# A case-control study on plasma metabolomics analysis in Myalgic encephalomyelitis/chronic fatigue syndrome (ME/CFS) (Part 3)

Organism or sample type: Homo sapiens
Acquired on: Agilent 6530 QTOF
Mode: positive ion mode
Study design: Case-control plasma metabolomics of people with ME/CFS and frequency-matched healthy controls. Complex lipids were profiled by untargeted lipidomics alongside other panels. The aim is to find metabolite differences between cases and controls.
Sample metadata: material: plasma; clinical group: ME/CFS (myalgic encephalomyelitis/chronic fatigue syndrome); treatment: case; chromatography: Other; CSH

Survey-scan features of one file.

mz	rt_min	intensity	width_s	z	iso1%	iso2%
122.058	7.26	1.4e4	17	-	-	-
878.698	7.31	2.0e4	7	1	62	-
815.699	7.45	3.1e5	7	1	54	16
536.436	7.47	1.5e4	7	1	49	17
837.683	7.47	1.5e4	7	1	48	-
647.458	7.59	3.5e4	5	1	52	12
122.058	7.60	1.2e4	18	-	-	-
648.628	7.63	2.2e4	13	-	-	-
812.696	7.67	1.6e4	7	1	59	18
622.612	7.68	2.9e4	6	-	-	-
623.615	7.71	1.6e4	6	1	44	16
228.208	7.73	1.3e4	191	-	-	-
214.193	7.90	1.2e4	214	-	-	-
122.063	8.02	1.1e4	13	-	-	-
636.628	8.03	2.9e4	6	1	48	-
737.748	8.32	1.5e4	6	1	54	19
694.681	8.32	1.4e4	6	1	57	-
632.633	8.33	2.4e4	6	1	52	-
650.643	8.34	8.3e4	6	1	45	-
536.436	8.38	1.7e4	7	1	49	-
425.196	8.43	3.9e4	169	-	-	-
122.059	8.64	1.3e4	34	-	-	-
439.212	8.67	3.4e4	137	-	-	-
241.221	8.71	2.8e4	192	-	-	-
750.567	8.75	1.1e4	6	-	-	-
227.205	8.94	8.1e4	192	-	-	-
225.208	8.96	2.3e5	232	-	-	-
764.662	9.02	1.4e4	8	1	64	-
212.196	9.08	3.2e4	234	-	-	-
239.224	9.09	8.3e4	191	1	18	-
790.691	9.09	1.5e4	8	1	55	21
253.239	9.11	1.6e4	213	-	-	-
226.211	9.11	3.4e4	193	-	-	-
816.707	9.16	1.6e4	13	1	70	28
842.721	9.30	2.0e4	15	1	61	-
918.754	9.33	1.2e4	13	-	-	-
211.193	9.34	2.2e5	250	-	-	-
213.190	9.40	7.8e4	235	-	-	-
880.718	9.41	2.0e4	6	1	72	-
766.691	9.48	3.9e4	6	1	50	17
868.738	9.48	2.7e4	19	1	63	-
850.783	9.48	1.4e4	7	-	-	-
944.769	9.48	1.3e4	9	1	67	-
740.676	9.48	1.1e4	7	1	53	-
836.769	9.50	1.9e4	6	1	64	19
792.707	9.54	6.8e4	7	1	55	19
862.784	9.54	3.1e4	7	1	57	22
876.799	9.55	2.1e4	8	1	59	22
818.722	9.60	1.1e5	6	1	63	21
888.800	9.60	4.5e4	6	1	66	22
902.816	9.60	2.7e4	7	1	65	25
894.753	9.62	3.4e4	16	1	64	-
844.738	9.66	1.2e5	9	1	57	20
914.814	9.66	4.7e4	11	1	70	22
928.830	9.66	2.7e4	9	1	71	-
849.696	9.66	1.2e4	9	1	62	-
772.696	9.73	3.3e4	7	1	62	20
758.681	9.73	2.4e4	7	-	-	-
688.602	9.74	1.1e5	6	1	58	15
715.613	9.74	1.3e4	7	1	59	23
122.056	9.74	1.3e4	73	-	-	-
870.754	9.75	1.4e5	15	1	64	24
940.831	9.75	6.4e4	12	1	66	25
369.350	9.75	4.4e4	7	1	33	-
954.847	9.75	3.1e4	16	1	63	27
693.557	9.75	1.8e4	6	1	52	17
875.712	9.75	1.5e4	12	-	-	-
759.682	9.76	1.5e4	7	-	-	-
967.850	9.77	2.7e4	20	-	-	-
901.737	9.77	1.4e4	3	-	-	-
966.847	9.80	3.8e4	19	-	-	-
980.862	9.80	1.9e4	19	1	73	-
920.769	9.82	3.5e4	17	1	67	-
946.786	9.85	2.8e4	7	1	70	-
832.738	9.85	1.3e4	8	1	63	30
714.618	9.90	7.2e4	6	1	55	18
858.753	9.91	1.9e4	11	1	66	-
798.712	9.92	1.9e4	5	-	-	-
784.696	9.92	1.5e4	6	1	63	-
838.784	9.95	1.5e4	5	1	56	22
878.815	9.97	3.0e4	6	1	58	26
864.799	9.98	7.7e4	6	1	59	20
992.862	9.98	3.1e4	6	1	74	-
768.706	9.98	2.8e4	6	1	56	-
748.696	9.98	2.2e4	7	1	62	24
799.679	9.98	1.9e4	4	1	63	19
734.679	9.98	1.7e4	8	1	60	20
1006.878	9.98	1.2e4	8	1	76	37
794.722	9.99	1.7e5	6	1	58	17
927.742	9.99	1.8e4	7	-	-	-
901.728	9.99	1.7e4	6	-	-	-
862.780	9.99	1.1e4	8	-	-	-
669.558	10.01	3.3e4	6	1	45	-
896.769	10.02	1.4e5	8	1	68	-
890.815	10.02	1.4e5	8	1	64	23
922.784	10.02	1.4e5	7	1	69	-
904.830	10.02	4.8e4	8	1	67	23
825.694	10.02	4.5e4	7	1	63	20
820.738	10.03	4.5e5	7	1	58	19
664.602	10.03	1.7e5	6	1	49	14
851.709	10.06	7.7e4	7	1	58	19
846.754	10.07	7.7e5	7	1	60	20
916.831	10.07	2.3e5	6	1	65	22
902.809	10.07	2.4e4	6	1	69	-
888.797	10.07	1.7e4	6	1	65	-
930.846	10.08	8.7e4	6	1	61	22
914.810	10.09	2.3e4	8	-	-	-
956.862	10.12	9.4e4	8	1	68	25
928.824	10.12	2.6e4	10	1	71	-
872.768	10.13	1.8e6	6	1	64	20
942.847	10.13	3.4e5	7	1	68	23
877.725	10.13	1.4e5	7	1	59	22
915.815	10.13	1.5e4	8	-	-	-
884.768	10.13	1.2e4	19	-	-	-
898.784	10.16	6.6e5	6	1	67	25
968.862	10.16	1.1e5	8	1	69	26
903.743	10.16	4.7e4	7	1	64	-
982.877	10.16	3.4e4	16	1	70	26
673.590	10.16	3.2e4	6	1	58	20
690.617	10.18	8.4e5	6	1	51	14
369.351	10.18	6.5e5	6	1	28	4
910.782	10.18	1.1e4	7	-	-	-
695.572	10.19	1.2e5	6	1	54	15
808.738	10.19	3.1e4	6	1	61	19
948.799	10.20	3.1e4	8	1	85	-
367.267	10.20	1.7e4	44	-	-	-
834.753	10.21	7.0e4	6	1	61	19
760.695	10.21	2.4e4	8	1	56	19
717.630	10.21	2.3e4	7	1	52	17
774.710	10.22	2.9e4	8	1	65	-
905.828	10.25	1.7e4	6	1	40	14
930.845	10.30	4.2e4	5	1	66	-
860.769	10.32	8.7e4	7	1	63	23
724.696	10.32	1.1e4	4	1	66	-
301.141	10.33	1.9e4	12	1	21	-
710.678	10.33	1.4e4	4	1	47	-
716.633	10.33	1.1e4	6	-	-	-
640.601	10.34	1.2e5	5	1	53	12
886.784	10.34	4.9e4	8	1	72	-
1268.122	10.34	4.7e4	3	1	90	52
645.556	10.34	2.3e4	3	1	53	20
996.885	10.34	1.6e4	7	1	28	8
1242.105	10.34	1.3e4	3	1	100	41
929.758	10.35	2.9e4	6	-	-	-
904.752	10.35	2.1e4	3	-	-	-
1008.892	10.35	2.0e4	6	1	64	29
380.278	10.35	1.4e4	31	-	-	-
950.816	10.37	2.9e4	14	-	-	-
1294.137	10.37	2.4e4	4	1	101	47
898.785	10.38	3.4e5	6	1	66	-
924.800	10.38	3.0e5	7	1	71	-
994.878	10.38	5.0e4	7	1	66	-
951.816	10.38	2.9e4	15	1	58	-
750.710	10.38	2.5e4	7	1	57	16
149.023	10.39	5.9e4	9	-	-	-
736.696	10.39	2.4e4	7	1	59	-
866.816	10.39	2.3e4	6	-	-	-
708.665	10.39	1.1e4	7	1	46	-
671.574	10.40	3.1e5	6	1	51	14
369.350	10.41	1.9e6	6	1	27	5
279.158	10.41	1.9e5	9	1	19	3
1320.155	10.41	8.0e4	6	1	99	52
906.844	10.41	3.4e4	5	1	61	-
649.591	10.41	3.0e4	6	1	54	19
666.617	10.42	3.3e6	6	1	54	14
892.832	10.42	1.5e5	6	1	66	21
824.761	10.42	1.5e5	6	-	-	-
391.283	10.42	1.3e5	8	-	-	-
796.739	10.42	9.5e4	6	1	63	18
205.085	10.42	7.2e4	9	1	15	-
1017.935	10.42	6.1e4	6	1	71	-
827.710	10.42	4.8e4	6	1	60	20
729.531	10.42	1.7e4	6	1	46	39
867.820	10.42	1.5e4	7	1	28	-
392.287	10.44	3.7e4	9	1	19	-
1019.942	10.44	1.9e4	6	-	-	-
848.769	10.45	2.3e6	6	1	62	20
822.755	10.45	8.1e5	6	1	57	-
853.726	10.45	1.3e5	7	1	60	18
825.764	10.45	3.5e4	6	1	19	-
890.810	10.45	2.2e4	7	1	63	-
918.848	10.46	3.6e5	7	1	64	23
889.796	10.46	1.8e4	6	-	-	-
692.634	10.48	8.4e4	6	1	68	-
932.862	10.48	7.9e4	9	1	64	23
904.825	10.48	4.2e4	8	-	-	-
915.812	10.49	2.3e4	6	-	-	-
937.700	10.50	1.4e4	7	1	71	64
874.784	10.51	4.7e6	6	1	67	23
944.864	10.51	8.3e5	6	1	64	24
879.742	10.51	2.6e5	7	1	60	21
958.879	10.51	1.9e5	7	1	70	26
930.846	10.51	6.0e4	7	1	68	-
916.827	10.51	4.3e4	7	1	60	-
895.716	10.51	1.8e4	6	1	57	30
973.889	10.51	1.5e4	8	-	-	-
896.715	10.51	1.3e4	6	1	40	-
900.800	10.53	1.5e6	6	1	72	26
970.879	10.53	2.1e5	7	1	72	27
905.762	10.53	8.2e4	7	1	66	-
